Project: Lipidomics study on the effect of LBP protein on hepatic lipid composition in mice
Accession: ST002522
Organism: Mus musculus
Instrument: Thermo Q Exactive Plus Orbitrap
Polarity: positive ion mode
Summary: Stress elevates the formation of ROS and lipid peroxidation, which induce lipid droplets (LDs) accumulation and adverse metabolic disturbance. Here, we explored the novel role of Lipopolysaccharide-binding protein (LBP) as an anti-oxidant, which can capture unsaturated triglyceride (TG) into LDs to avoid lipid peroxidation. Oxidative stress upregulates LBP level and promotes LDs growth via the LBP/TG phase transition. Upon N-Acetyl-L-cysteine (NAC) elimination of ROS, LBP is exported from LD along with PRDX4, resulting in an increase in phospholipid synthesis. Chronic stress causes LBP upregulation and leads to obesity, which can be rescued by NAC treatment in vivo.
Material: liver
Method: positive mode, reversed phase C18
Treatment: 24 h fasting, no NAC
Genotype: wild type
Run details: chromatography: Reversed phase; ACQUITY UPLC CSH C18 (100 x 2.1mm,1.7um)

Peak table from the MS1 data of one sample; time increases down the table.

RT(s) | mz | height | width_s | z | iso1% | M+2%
651 | 846.6676 | 9.1e5 | 8 | - | - | -
651 | 549.4853 | 7.5e5 | 7 | - | - | -
651 | 217.1064 | 5.7e5 | 24 | - | - | -
652 | 1576.2208 | 7.0e6 | 5 | 1 | 103 | 56
652 | 780.5892 | 5.1e6 | 5 | - | - | -
652 | 826.5682 | 2.2e6 | 10 | 1 | 57 | -
652 | 1453.1169 | 1.3e6 | 10 | 1 | 87 | -
652 | 1542.1790 | 7.7e5 | 5 | - | - | -
652 | 889.7344 | 7.5e5 | 8 | - | - | -
653 | 301.2235 | 1.9e6 | 28 | - | - | -
653 | 1546.1770 | 1.0e6 | 4 | - | - | -
653 | 269.2102 | 7.4e5 | 27 | - | - | -
653 | 832.6495 | 7.3e5 | 14 | - | - | -
654 | 728.5572 | 1.1e7 | 7 | 1 | 45 | -
654 | 864.6447 | 9.9e6 | 8 | 1 | 59 | 18
654 | 1584.1927 | 3.3e6 | 7 | 1 | 81 | 34
654 | 766.5735 | 2.5e6 | 7 | 1 | 48 | -
654 | 671.5498 | 1.2e6 | 5 | - | - | -
654 | 904.5876 | 6.5e5 | 8 | - | - | -
655 | 820.5817 | 9.7e6 | 7 | 1 | 59 | 24
655 | 692.5295 | 5.9e6 | 8 | - | - | -
655 | 707.5011 | 3.7e6 | 7 | 1 | 46 | -
655 | 202.9131 | 3.4e6 | 6 | - | - | -
655 | 202.9192 | 2.7e6 | 6 | - | - | -
655 | 387.2879 | 2.3e6 | 10 | - | - | -
655 | 970.7150 | 2.2e6 | 6 | 1 | 52 | -
655 | 655.5665 | 1.9e6 | 5 | - | - | -
655 | 734.6045 | 1.8e6 | 7 | 1 | 46 | -
655 | 203.1641 | 1.7e6 | 6 | - | - | -
655 | 736.5848 | 1.7e6 | 9 | 1 | 46 | -
655 | 1599.2800 | 1.6e6 | 5 | 1 | 88 | 44
655 | 203.1700 | 1.5e6 | 6 | - | - | -
655 | 823.6387 | 6.7e5 | 8 | - | - | -
655 | 209.6544 | 6.5e5 | 4 | - | - | -
656 | 522.5962 | 6.2e6 | 6 | 1 | 40 | -
656 | 818.5634 | 3.1e6 | 8 | 1 | 38 | -
656 | 780.6234 | 2.2e6 | 7 | - | - | -
656 | 860.6125 | 2.0e6 | 8 | 1 | 61 | -
656 | 1207.7849 | 1.3e6 | 27 | - | - | -
656 | 817.6774 | 1.1e6 | 3 | - | - | -
656 | 695.5604 | 1.0e6 | 4 | - | - | -
656 | 740.6185 | 8.9e5 | 6 | - | - | -
658 | 807.6337 | 4.5e6 | 7 | 1 | 51 | -
658 | 872.6738 | 1.7e6 | 5 | - | - | -
658 | 798.6334 | 1.7e6 | 9 | - | - | -
658 | 764.5720 | 1.2e6 | 10 | - | - | -
658 | 1170.7388 | 8.6e5 | 15 | - | - | -
660 | 844.6419 | 5.9e6 | 7 | 1 | 68 | -
660 | 836.6105 | 5.0e6 | 14 | 1 | 46 | -
660 | 812.6105 | 2.7e6 | 10 | - | - | -
660 | 1209.7297 | 1.4e6 | 19 | 1 | 65 | -
660 | 438.4656 | 1.2e6 | 6 | - | - | -
660 | 1230.7883 | 1.2e6 | 12 | 1 | 71 | -
660 | 203.6547 | 7.6e5 | 17 | - | - | -
660 | 756.5501 | 6.9e5 | 10 | - | - | -
660 | 622.5389 | 4.9e5 | 5 | - | - | -
661 | 672.5559 | 6.7e6 | 5 | 1 | 44 | 18
661 | 890.6607 | 1.9e6 | 7 | 1 | 57 | -
661 | 823.6012 | 1.8e6 | 6 | - | - | -
661 | 311.2569 | 1.4e6 | 11 | - | - | -
661 | 896.7657 | 8.2e5 | 11 | - | - | -
661 | 781.5546 | 7.3e5 | 10 | - | - | -
662 | 872.6487 | 1.4e6 | 5 | - | - | -
662 | 301.2155 | 1.3e6 | 9 | - | - | -
662 | 767.5385 | 6.5e5 | 7 | - | - | -
662 | 1190.7587 | 6.1e5 | 6 | - | - | -
663 | 263.2362 | 4.9e6 | 9 | 1 | 20 | -
663 | 267.2100 | 2.3e6 | 5 | - | - | -
663 | 680.4779 | 1.9e6 | 23 | - | - | -
663 | 245.2257 | 1.8e6 | 9 | - | - | -
663 | 538.5195 | 1.8e6 | 5 | - | - | -
663 | 1229.0411 | 1.6e6 | 4 | - | - | -
663 | 610.2613 | 1.5e6 | 4 | - | - | -
663 | 339.2785 | 1.4e6 | 4 | - | - | -
663 | 541.4596 | 9.5e5 | 4 | - | - | -
663 | 358.3669 | 9.3e5 | 6 | - | - | -
663 | 846.7516 | 7.4e5 | 8 | - | - | -
664 | 730.5731 | 6.6e6 | 6 | 1 | 36 | -
664 | 1181.0368 | 3.8e6 | 4 | 1 | 91 | -
664 | 698.5694 | 3.0e6 | 7 | 1 | 48 | -
664 | 824.6515 | 2.9e6 | 7 | 1 | 67 | -
664 | 530.5276 | 2.4e6 | 4 | - | - | -
664 | 810.6341 | 1.1e6 | 6 | - | - | -
665 | 840.6456 | 1.0e7 | 7 | 1 | 49 | 11
665 | 846.6353 | 9.4e6 | 6 | 1 | 54 | -
665 | 778.5715 | 5.4e6 | 6 | 1 | 37 | -
665 | 664.4551 | 2.0e6 | 17 | - | - | -
665 | 264.2677 | 1.9e6 | 5 | - | - | -
665 | 718.5438 | 1.1e6 | 11 | - | - | -
665 | 251.1997 | 6.3e5 | 26 | - | - | -
666 | 720.5532 | 1.0e7 | 6 | 1 | 41 | -
666 | 1234.0155 | 8.2e6 | 5 | 1 | 76 | 32
666 | 828.6461 | 2.7e6 | 6 | - | - | -
666 | 1207.0544 | 2.4e6 | 4 | - | - | -
667 | 793.6115 | 2.5e6 | 8 | 1 | 75 | -
667 | 637.4779 | 1.6e6 | 6 | - | - | -
667 | 383.3297 | 1.1e6 | 83 | - | - | -
668 | 665.5900 | 4.3e6 | 14 | - | - | -
668 | 301.2273 | 2.4e6 | 7 | - | - | -
668 | 282.9134 | 1.2e6 | 6 | - | - | -
668 | 265.2517 | 8.8e5 | 5 | - | - | -
670 | 658.4874 | 1.1e7 | 11 | 1 | 36 | 10
671 | 754.5736 | 4.2e6 | 12 | 1 | 49 | -
671 | 806.6485 | 1.2e6 | 11 | - | - | -
671 | 681.4840 | 1.1e6 | 13 | - | - | -
671 | 804.5493 | 1.0e6 | 26 | - | - | -
671 | 766.5338 | 9.2e5 | 34 | - | - | -
672 | 665.5083 | 2.9e6 | 8 | 1 | 55 | -
672 | 605.5501 | 2.3e6 | 9 | 1 | 38 | -
672 | 782.6474 | 2.1e6 | 4 | - | - | -
672 | 896.7669 | 1.0e6 | 12 | - | - | -
673 | 756.6325 | 8.2e6 | 5 | 1 | 52 | 14
673 | 822.5986 | 7.3e6 | 7 | 1 | 56 | 18
673 | 778.6149 | 3.6e6 | 7 | 1 | 44 | -
673 | 717.5406 | 2.8e6 | 7 | 1 | 58 | -
673 | 874.6658 | 2.3e6 | 7 | 1 | 65 | 18
673 | 832.6627 | 1.3e6 | 10 | 1 | 79 | -
673 | 649.5587 | 1.1e6 | 4 | - | - | -
673 | 788.6676 | 9.1e5 | 5 | - | - | -
673 | 695.5616 | 7.8e5 | 5 | - | - | -
673 | 790.5329 | 7.3e5 | 19 | - | - | -
674 | 592.5655 | 1.1e7 | 5 | 1 | 42 | 12
674 | 618.5815 | 9.8e6 | 6 | 1 | 50 | 12
674 | 574.5539 | 6.0e6 | 5 | 1 | 38 | 12
674 | 600.5711 | 5.2e6 | 7 | 1 | 38 | 8
674 | 780.5881 | 4.2e6 | 7 | 1 | 40 | -
674 | 766.5732 | 3.4e6 | 7 | 1 | 58 | -
674 | 614.5473 | 2.9e6 | 5 | 1 | 38 | -
674 | 818.5651 | 2.4e6 | 7 | 1 | 55 | 19
674 | 738.6260 | 1.8e6 | 4 | 1 | 40 | 38
674 | 655.5654 | 1.2e6 | 6 | 1 | 42 | -
674 | 674.5704 | 1.2e6 | 8 | - | - | -
674 | 641.5625 | 1.1e6 | 4 | - | - | -
674 | 700.5627 | 7.6e5 | 4 | - | - | -
674 | 666.5923 | 7.2e5 | 5 | - | - | -
674 | 837.5449 | 6.9e5 | 35 | 1 | 43 | -
674 | 742.5354 | 6.7e5 | 6 | - | - | -
674 | 771.5682 | 6.5e5 | 3 | - | - | -
674 | 716.5219 | 5.6e5 | 27 | - | - | -
675 | 761.6507 | 5.6e6 | 7 | 1 | 45 | 11
675 | 707.5000 | 2.2e6 | 7 | - | - | -
675 | 365.3040 | 1.8e6 | 5 | - | - | -
675 | 670.5471 | 1.0e6 | 5 | - | - | -
675 | 1230.7883 | 8.1e5 | 17 | - | - | -
675 | 904.5889 | 4.9e5 | 27 | - | - | -
676 | 645.5441 | 5.5e6 | 5 | 1 | 45 | 11
676 | 714.5986 | 3.8e6 | 9 | 1 | 49 | 10
676 | 627.5340 | 2.4e6 | 16 | - | - | -
676 | 710.5924 | 2.3e6 | 5 | 1 | 48 | -
676 | 709.5003 | 8.1e5 | 8 | - | - | -
676 | 358.3669 | 6.7e5 | 21 | - | - | -
676 | 870.6325 | 6.5e5 | 10 | - | - | -
678 | 824.6509 | 3.6e6 | 7 | 1 | 60 | 17
678 | 1501.9434 | 3.4e6 | 6 | 1 | 86 | 43
678 | 1506.8977 | 2.9e6 | 7 | 1 | 90 | 49
678 | 523.4497 | 1.3e6 | 6 | - | - | -
678 | 541.4603 | 1.1e6 | 8 | - | - | -
678 | 666.6385 | 7.1e5 | 6 | - | - | -
678 | 667.6420 | 5.2e5 | 6 | - | - | -
678 | 1466.9056 | 5.0e5 | 7 | 1 | 69 | -
679 | 676.5286 | 2.1e6 | 5 | 1 | 54 | -
679 | 818.6397 | 1.9e6 | 9 | 1 | 42 | -
679 | 1146.7729 | 8.2e5 | 5 | 1 | 68 | -
679 | 790.6549 | 7.7e5 | 7 | 1 | 44 | -
679 | 835.2812 | 7.6e5 | 6 | - | - | -
679 | 269.2254 | 5.3e5 | 7 | - | - | -
680 | 831.6929 | 1.0e7 | 6 | 1 | 49 | 15
680 | 776.6146 | 6.0e6 | 7 | 1 | 45 | -
680 | 808.6639 | 3.8e6 | 7 | 1 | 66 | 20
680 | 738.6018 | 2.4e6 | 6 | 1 | 47 | -
680 | 830.6465 | 1.7e6 | 7 | 1 | 59 | -
680 | 746.6045 | 1.4e6 | 9 | 1 | 46 | -
680 | 990.7444 | 1.2e6 | 6 | - | - | -
680 | 764.6375 | 7.9e5 | 7 | 1 | 35 | -
680 | 743.5582 | 7.3e5 | 7 | - | - | -
680 | 864.6447 | 7.2e5 | 8 | 1 | 72 | -
680 | 200.1644 | 5.9e5 | 6 | - | - | -
681 | 644.5969 | 9.1e6 | 7 | 1 | 48 | 11
681 | 821.6488 | 8.1e6 | 7 | 1 | 53 | -
681 | 813.6816 | 4.5e6 | 8 | 1 | 41 | 16
681 | 666.5782 | 4.0e6 | 6 | 1 | 45 | 9
681 | 626.5869 | 3.7e6 | 5 | 1 | 41 | 14
681 | 736.6078 | 1.2e6 | 6 | 1 | 46 | -
681 | 900.6827 | 1.1e6 | 6 | 1 | 63 | -
682 | 932.7014 | 1.5e6 | 6 | 1 | 66 | -
682 | 782.6490 | 7.9e5 | 7 | 1 | 69 | -
682 | 828.5492 | 5.8e5 | 30 | 1 | 56 | -
684 | 805.6771 | 8.6e6 | 7 | 1 | 48 | 12
684 | 683.5006 | 5.5e6 | 7 | 1 | 45 | 17
684 | 648.5554 | 4.9e6 | 6 | 1 | 47 | -
684 | 690.6023 | 3.5e6 | 7 | 1 | 56 | 14
684 | 653.5112 | 2.1e6 | 7 | 1 | 47 | -
684 | 363.2882 | 1.6e6 | 7 | - | - | -
684 | 827.6596 | 8.1e5 | 6 | - | - | -
685 | 795.6338 | 1.0e7 | 7 | 1 | 44 | 12
685 | 840.6458 | 5.4e6 | 8 | 1 | 46 | 15
685 | 830.6044 | 3.6e6 | 6 | 1 | 49 | -
685 | 674.5710 | 2.5e6 | 7 | 1 | 44 | 18
685 | 603.4954 | 1.5e6 | 7 | 1 | 48 | -
685 | 1265.8442 | 8.8e5 | 6 | 1 | 70 | -
